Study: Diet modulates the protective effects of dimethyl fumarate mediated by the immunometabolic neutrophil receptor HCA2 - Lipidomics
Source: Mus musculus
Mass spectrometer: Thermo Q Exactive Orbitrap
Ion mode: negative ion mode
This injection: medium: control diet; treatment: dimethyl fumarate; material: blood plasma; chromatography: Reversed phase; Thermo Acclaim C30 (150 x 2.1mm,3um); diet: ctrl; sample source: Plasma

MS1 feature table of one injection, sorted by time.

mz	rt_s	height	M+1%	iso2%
1119.5926	901	1.7e5	-	-
1648.2997	901	1.5e5	-	-
934.6564	901	1.2e5	-	-
1079.6339	901	1.0e5	-	-
1712.3236	904	6.3e5	111	61
902.6111	904	4.4e5	45	-
592.5679	904	4.4e5	-	-
992.7126	904	4.1e5	65	-
774.6018	904	3.6e5	45	-
774.5458	904	3.2e5	-	-
886.6559	904	2.1e5	69	-
1916.2835	904	2.1e5	124	71
928.6272	904	1.9e5	67	-
800.6183	904	1.3e5	-	-
769.6235	907	6.5e5	-	-
1780.3091	907	4.7e5	117	57
822.5651	907	4.6e5	45	-
1822.2792	907	4.0e5	104	57
1848.2971	907	3.6e5	95	70
863.6857	907	3.4e5	48	-
1279.8249	907	2.3e5	-	-
875.6891	907	1.9e5	-	-
970.5986	907	1.9e5	-	-
977.5902	907	1.8e5	-	-
984.6265	907	1.8e5	-	-
1958.2541	907	1.7e5	163	-
1984.2690	907	1.5e5	97	-
2053.2614	907	1.4e5	62	-
961.6180	907	9.8e4	-	-
1045.5769	907	8.8e4	-	-
996.6148	907	8.1e4	-	-
1893.2735	907	7.4e4	-	-
1171.5981	910	7.2e5	63	19
1686.3081	910	6.5e5	98	47
830.6742	910	6.4e5	-	-
1754.2944	910	5.0e5	110	52
1567.2526	910	4.6e5	92	-
876.6818	910	4.0e5	-	-
1890.2679	910	3.3e5	88	-
821.6327	910	3.2e5	57	42
913.6671	910	2.9e5	50	-
957.6064	910	2.7e5	48	31
889.6206	910	2.6e5	-	-
1120.5314	910	1.9e5	54	-
1025.5944	910	1.9e5	61	41
1049.6423	910	1.8e5	-	-
890.5528	910	1.7e5	-	-
831.7274	910	1.7e5	-	-
2027.2477	910	1.6e5	-	-
662.6097	910	1.6e5	-	-
1185.6148	910	1.5e5	47	-
981.6532	910	1.5e5	58	-
1117.6299	910	1.4e5	64	-
1253.6012	910	1.4e5	62	-
1120.5986	910	1.3e5	-	-
1038.5857	910	1.3e5	-	-
864.6131	910	1.3e5	-	-
958.5396	910	1.2e5	-	-
1053.6105	910	1.2e5	-	-
2094.2266	910	9.7e4	118	-
1297.5431	910	8.5e4	-	-
1229.5552	910	8.4e4	-	-
1974.2481	910	8.4e4	-	-
2120.2355	910	7.9e4	89	-
1029.6048	910	7.5e4	-	-
1106.5711	910	6.7e4	-	-
1095.5817	910	5.4e4	-	-
1165.5798	910	5.0e4	-	-
984.5551	913	5.3e5	56	19
883.6922	913	4.8e5	56	19
1239.5850	913	4.2e5	62	21
1052.5424	913	3.2e5	55	-
1307.5721	913	2.7e5	69	-
938.7832	913	2.3e5	71	-
980.6207	913	2.2e5	-	-
734.6318	913	2.0e5	-	-
784.6222	913	1.7e5	36	-
1093.5803	913	1.5e5	-	-
1188.5869	913	1.4e5	49	-
1161.5695	913	1.0e5	-	-
1321.5901	913	9.9e4	-	-
951.6818	913	9.0e4	-	-
1256.5024	913	7.1e4	-	-
1102.8521	917	6.4e5	80	-
990.6497	917	6.3e5	53	21
936.6736	917	5.5e5	59	-
680.5768	917	3.9e5	52	-
707.5960	917	3.8e5	-	-
868.6898	917	3.7e5	-	-
912.6330	917	2.5e5	-	-
680.6204	917	2.5e5	49	-
1058.6380	917	2.0e5	48	-
896.6800	917	1.8e5	-	-
1443.5470	917	1.6e5	59	-
1845.2969	917	1.4e5	-	-
938.6096	917	1.4e5	-	-
972.5708	917	1.3e5	-	-
1913.2823	917	1.2e5	-	-
931.7036	917	1.2e5	-	-
1048.6071	917	1.1e5	-	-
855.5964	917	9.7e4	-	-
1511.5378	917	8.4e4	-	-
816.5925	917	8.2e4	-	-
654.6058	917	8.1e4	-	-
1072.6501	917	7.0e4	-	-
1064.6015	917	6.6e4	-	-
1127.6278	917	6.0e4	-	-
772.5884	919	2.0e5	44	-
1239.8330	919	1.8e5	70	33
1375.5593	919	1.7e5	61	-
691.5689	919	1.3e5	-	-
743.6099	921	1.1e5	-	-
888.6144	921	1.1e5	-	-
1193.8268	921	9.9e4	-	-
776.5625	924	2.0e5	53	-
994.7298	924	1.6e5	70	-
824.6642	924	8.0e4	-	-
1028.5443	926	2.8e5	57	18
723.4989	926	1.3e5	-	-
794.6083	926	1.2e5	-	-
1485.9255	926	1.2e5	54	-
1300.4909	926	8.7e4	-	-
872.6882	929	6.0e5	-	-
892.5690	929	5.0e5	47	11
750.5468	929	4.9e5	54	-
968.7144	929	4.2e5	70	23
960.5567	929	3.9e5	51	17
964.6339	929	3.8e5	51	-
664.5907	929	3.1e5	53	16
1076.8372	929	2.5e5	75	-
618.5846	929	2.5e5	-	-
804.5961	929	2.5e5	53	-
842.6751	929	2.1e5	-	-
1096.5314	929	1.9e5	63	-
765.6064	929	1.6e5	-	-
978.6453	929	1.5e5	51	-
1164.5188	929	1.4e5	67	-
1036.7020	929	1.4e5	-	-
1232.5042	929	1.1e5	-	-
832.6072	929	8.9e4	-	-
654.5619	929	8.8e4	-	-
946.5542	929	7.7e4	-	-
1046.6327	929	7.6e4	56	-
910.6005	929	7.2e4	-	-
1033.6244	929	7.2e4	-	-
1100.6104	929	7.0e4	-	-
943.6450	929	6.3e4	-	-
1114.6202	929	4.3e4	-	-
910.6576	932	6.4e5	55	-
814.6800	932	4.2e5	59	16
912.6722	932	4.1e5	-	-
866.6300	932	2.5e5	52	-
890.6304	932	1.8e5	48	-
880.6914	932	7.7e4	-	-
620.6003	932	7.1e4	-	-
1214.5987	932	6.9e4	-	-
852.6524	932	6.0e4	-	-
851.6594	932	5.6e4	-	-
962.6872	932	4.9e4	-	-
1003.6085	932	4.9e4	-	-
1002.6058	932	4.6e4	-	-
882.5812	932	4.0e4	-	-
742.5780	932	3.9e4	-	-
498.7855	932	3.9e4	-	-
994.6566	935	7.3e5	79	-
814.5998	935	1.2e5	48	-
1187.5837	935	9.4e4	-	-
1255.5715	935	7.1e4	-	-
1944.3099	935	6.6e4	-	-
857.7650	935	6.6e4	-	-
1808.3367	935	6.0e4	105	-
1670.3549	935	5.7e4	113	-
1282.5869	935	5.7e4	-	-
1874.3157	935	5.1e4	100	-
2012.3024	935	4.8e4	-	-
1350.5745	935	4.7e4	59	-
2010.2906	935	4.3e4	-	-
1148.6323	935	4.3e4	-	-
1080.6444	935	4.3e4	-	-
1071.5964	935	4.0e4	-	-
1197.6156	937	4.9e5	61	53
1063.6536	937	4.2e5	48	16
1131.6405	937	3.2e5	44	-
1333.5898	937	2.8e5	64	56
1266.6054	937	2.3e5	81	38
1401.5773	937	2.1e5	62	59
1469.5651	937	1.5e5	83	70
1161.7384	937	1.2e5	82	-
1347.6076	937	1.1e5	49	43
1537.5529	937	1.0e5	87	-
1483.5846	937	8.5e4	53	-
1605.5403	937	7.5e4	58	50
1187.7548	937	7.3e4	66	-
1281.6308	937	6.8e4	-	-
1146.6139	937	6.7e4	-	-
1323.5605	937	6.6e4	-	-
1191.5993	937	6.4e4	-	-
1740.3514	937	6.0e4	-	-
1257.5791	937	5.9e4	54	61
1077.6676	937	5.9e4	-	-
